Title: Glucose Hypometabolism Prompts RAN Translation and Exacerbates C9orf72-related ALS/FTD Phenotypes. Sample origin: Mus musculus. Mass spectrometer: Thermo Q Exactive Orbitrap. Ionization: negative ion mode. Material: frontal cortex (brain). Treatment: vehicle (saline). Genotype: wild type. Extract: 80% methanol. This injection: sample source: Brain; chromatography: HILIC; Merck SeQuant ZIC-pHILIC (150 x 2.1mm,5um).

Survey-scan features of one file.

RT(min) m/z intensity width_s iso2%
13.86 218.013 6.6e4 9 -
13.86 152.002 3.6e4 12 -
13.86 302.010 2.6e4 12 -
13.86 165.040 2.5e4 79 -
13.86 288.959 2.3e4 13 -
13.88 254.991 5.0e4 10 -
13.88 426.022 3.4e4 36 -
13.88 254.034 3.3e4 10 -
13.88 340.923 2.7e4 41 -
13.88 318.094 2.2e4 9 -
13.88 273.883 2.1e4 25 -
13.88 211.025 1.9e4 38 -
13.90 147.946 4.1e4 181 -
13.90 125.900 3.8e4 8 -
13.90 539.004 3.0e4 28 -
13.92 459.066 1.1e5 10 -
13.92 652.047 2.8e4 14 -
13.92 188.020 2.4e4 12 -
13.94 588.075 1.2e5 14 -
13.94 489.076 1.1e5 16 -
13.94 500.083 6.1e4 9 -
13.94 118.998 5.7e4 14 -
13.94 325.519 3.3e4 17 -
13.94 408.891 2.4e4 71 -
13.96 138.056 2.8e4 330 -
13.96 132.868 1.9e4 37 -
13.98 127.004 6.3e4 29 -
13.98 119.030 3.8e4 14 -
13.98 131.082 3.2e4 18 -
13.98 119.031 2.2e4 11 -
14.01 111.020 2.5e5 10 -
14.01 270.102 1.9e5 307 -
14.01 181.014 1.1e5 36 -
14.01 347.047 5.1e4 16 -
14.01 443.098 4.5e4 20 -
14.01 302.939 4.4e4 11 -
14.01 150.002 4.1e4 307 -
14.01 407.068 3.3e4 10 -
14.01 502.983 2.5e4 20 -
14.01 141.056 2.0e4 263 -
14.01 186.077 2.0e4 6 -
14.01 540.999 1.8e4 14 -
14.03 461.027 2.9e5 21 -
14.03 171.139 5.1e4 260 -
14.03 511.105 4.9e4 16 -
14.03 495.110 4.8e4 18 -
14.03 727.133 4.6e4 10 -
14.03 125.900 4.2e4 11 -
14.03 171.020 3.8e4 12 -
14.03 215.994 3.7e4 11 -
14.03 705.151 2.8e4 12 -
14.03 180.030 2.8e4 45 -
14.03 241.083 2.6e4 12 -
14.03 467.006 2.4e4 21 -
14.03 673.120 2.3e4 7 -
14.03 521.019 2.0e4 14 -
14.03 219.175 2.0e4 19 -
14.03 118.041 1.9e4 10 -
14.03 493.095 1.9e4 18 -
14.03 459.038 1.9e4 7 -
14.05 629.156 1.9e5 11 -
14.05 423.042 1.1e5 14 -
14.05 313.004 7.7e4 39 -
14.05 75.773 6.8e4 18 -
14.05 773.197 5.8e4 18 -
14.05 381.061 5.4e4 15 -
14.05 386.095 5.2e4 20 -
14.05 403.009 5.1e4 16 -
14.05 651.138 5.0e4 11 -
14.05 519.017 3.3e4 14 -
14.05 429.051 2.7e4 24 -
14.05 553.076 2.1e4 9 -
14.05 123.028 2.1e4 11 -
14.05 534.045 1.9e4 16 -
14.07 443.016 2.6e5 23 22
14.07 665.068 7.5e4 15 -
14.07 125.024 7.2e4 274 -
14.07 341.039 3.9e4 15 -
14.07 479.037 3.7e4 18 -
14.07 475.087 3.5e4 16 -
14.07 400.066 3.3e4 20 -
14.07 182.046 3.0e4 45 -
14.07 503.045 2.9e4 10 -
14.07 487.023 2.2e4 9 -
14.07 188.056 2.0e4 112 -
14.09 191.056 6.5e4 183 -
14.09 303.060 6.2e4 19 -
14.09 485.035 4.6e4 14 -
14.09 198.954 4.1e4 165 -
14.09 226.036 3.3e4 16 -
14.09 415.076 2.6e4 16 -
14.09 520.993 2.0e4 13 -
14.11 112.999 2.3e5 54 -
14.11 332.031 5.6e4 16 -
14.11 302.948 4.8e4 14 -
14.11 657.095 4.2e4 13 -
14.11 87.020 3.9e4 273 -
14.11 158.910 2.4e4 69 -
14.11 159.102 2.3e4 264 -
14.13 119.025 2.9e4 302 -
